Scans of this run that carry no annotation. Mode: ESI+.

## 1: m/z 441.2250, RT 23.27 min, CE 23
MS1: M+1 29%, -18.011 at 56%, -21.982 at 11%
# DOMINANT
441.224
# MINOR
66.929 310.895 398.177

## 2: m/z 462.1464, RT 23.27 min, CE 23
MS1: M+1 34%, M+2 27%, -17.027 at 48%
# DOMINANT
54.056 75.925 84.984 209.229 229.745 348.692 419.266

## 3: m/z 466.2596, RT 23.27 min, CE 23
# DOMINANT
93.024 93.997 128.840 152.848 153.153 233.840 288.901 385.356

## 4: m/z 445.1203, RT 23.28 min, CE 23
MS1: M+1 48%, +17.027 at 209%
# DOMINANT
83.094 89.926 148.041 243.154 263.792 341.018 359.028

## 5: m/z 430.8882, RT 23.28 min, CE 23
# DOMINANT
361.024
# INTERMEDIATE
312.098 394.204

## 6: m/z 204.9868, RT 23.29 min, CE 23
# DOMINANT
204.987
# INTERMEDIATE
93.941

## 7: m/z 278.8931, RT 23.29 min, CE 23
# DOMINANT
50.950 59.036 113.027 115.960 122.911 203.161

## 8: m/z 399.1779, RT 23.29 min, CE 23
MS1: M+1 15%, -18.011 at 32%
# DOMINANT
399.177
# MINOR
59.432 71.482 75.285 171.969 178.568 228.088 253.682

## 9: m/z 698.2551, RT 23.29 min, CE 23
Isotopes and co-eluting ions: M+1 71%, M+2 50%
# DOMINANT
239.095 295.104
# INTERMEDIATE
75.968 82.901 93.105 160.828 189.184 221.084 406.736 515.112 554.893 664.961

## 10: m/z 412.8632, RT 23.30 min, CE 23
# DOMINANT
147.086 169.955 204.199 357.346 362.340

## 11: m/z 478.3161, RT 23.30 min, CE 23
# DOMINANT
76.032 106.911 121.018 297.765 363.067

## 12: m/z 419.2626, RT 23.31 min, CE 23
# DOMINANT
51.003 111.887 114.048 144.828 162.975 175.947 285.830 306.334 350.889

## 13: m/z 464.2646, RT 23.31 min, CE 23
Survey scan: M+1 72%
# DOMINANT
68.788 79.128 80.543 127.392 270.449 299.367 353.654 437.651

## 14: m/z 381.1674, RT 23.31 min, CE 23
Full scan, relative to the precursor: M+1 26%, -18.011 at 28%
# DOMINANT
381.167
# MINOR
81.877 88.881 168.929 220.748 235.008 305.888

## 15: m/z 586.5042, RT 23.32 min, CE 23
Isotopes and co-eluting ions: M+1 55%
# DOMINANT
66.904 93.100 116.094 162.995 169.939 223.805 287.216 525.060

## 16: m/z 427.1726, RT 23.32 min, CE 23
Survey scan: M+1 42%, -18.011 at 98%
# DOMINANT
427.173
# INTERMEDIATE
68.968
# MINOR
120.105 162.091 178.826

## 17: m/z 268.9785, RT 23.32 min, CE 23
# DOMINANT
51.068 58.045 62.971 118.120 140.908 160.917 259.935 260.043

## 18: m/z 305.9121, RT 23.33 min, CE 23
# DOMINANT
57.023 79.997 96.777 97.796 104.349 123.185 129.241 159.480 203.659 254.578

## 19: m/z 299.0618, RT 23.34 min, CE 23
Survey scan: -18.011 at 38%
# DOMINANT
65.012 80.907 98.014 102.962 119.835 148.830 156.941 182.108 193.991 220.897 250.187

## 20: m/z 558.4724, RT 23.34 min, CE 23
# DOMINANT
117.002 133.003 215.198 284.157 305.000 338.699 398.754 450.968

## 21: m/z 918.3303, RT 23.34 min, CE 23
# DOMINANT
249.772 411.433 589.198 696.858 716.142

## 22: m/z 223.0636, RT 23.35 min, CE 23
# DOMINANT
223.064
# INTERMEDIATE
50.737 58.419 86.338 108.616 129.904 138.501 148.720 162.550 186.291
# MINOR
136.748

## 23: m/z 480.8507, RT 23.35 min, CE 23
# DOMINANT
131.061 188.917 198.901 262.899 275.342 280.182 458.760

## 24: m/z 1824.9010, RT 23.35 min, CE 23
# DOMINANT
150.262 212.145 241.222 278.849 348.801 360.260 1101.088 1251.339 1369.821 1435.437

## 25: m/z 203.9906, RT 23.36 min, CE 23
# DOMINANT
203.991
# INTERMEDIATE
79.981 176.106 198.946

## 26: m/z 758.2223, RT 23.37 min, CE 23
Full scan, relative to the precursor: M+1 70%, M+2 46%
# DOMINANT
299.062 429.089 503.107
# INTERMEDIATE
239.096 281.051 355.070 359.028 415.036
# MINOR
80.948 82.070 149.045 167.056 197.964 221.085 225.044 295.103 341.018 453.346 566.101

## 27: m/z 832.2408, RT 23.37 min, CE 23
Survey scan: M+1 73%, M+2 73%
# DOMINANT
355.070
# INTERMEDIATE
299.062 415.037
# MINOR
116.961 118.061 149.996 181.845 221.085 239.096 243.180 281.052 295.103 359.028 426.295 429.089 587.964 713.059

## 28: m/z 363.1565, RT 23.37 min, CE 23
# DOMINANT
363.156
# INTERMEDIATE
68.075 75.963 105.006 116.970 120.081 233.055 294.879

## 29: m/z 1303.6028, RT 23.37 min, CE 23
# DOMINANT
336.243 371.758 581.806 607.209 630.058 633.004 708.149 1160.708 1176.115

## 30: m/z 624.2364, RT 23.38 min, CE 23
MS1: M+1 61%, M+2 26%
# DOMINANT
302.249 303.011 356.968 566.060 609.442

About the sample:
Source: Homo sapiens
Acquired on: Thermo Orbitrap Exploris 240
Preparation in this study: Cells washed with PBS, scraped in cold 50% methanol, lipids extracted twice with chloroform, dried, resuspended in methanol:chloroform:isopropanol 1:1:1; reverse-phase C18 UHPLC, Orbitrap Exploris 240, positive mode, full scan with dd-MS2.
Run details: strain: HFF-hTERT fibroblasts; time: 72 hours post infection; material: cultured fibroblast cells; treatment: mock infection; infection status: Uninfected
Study: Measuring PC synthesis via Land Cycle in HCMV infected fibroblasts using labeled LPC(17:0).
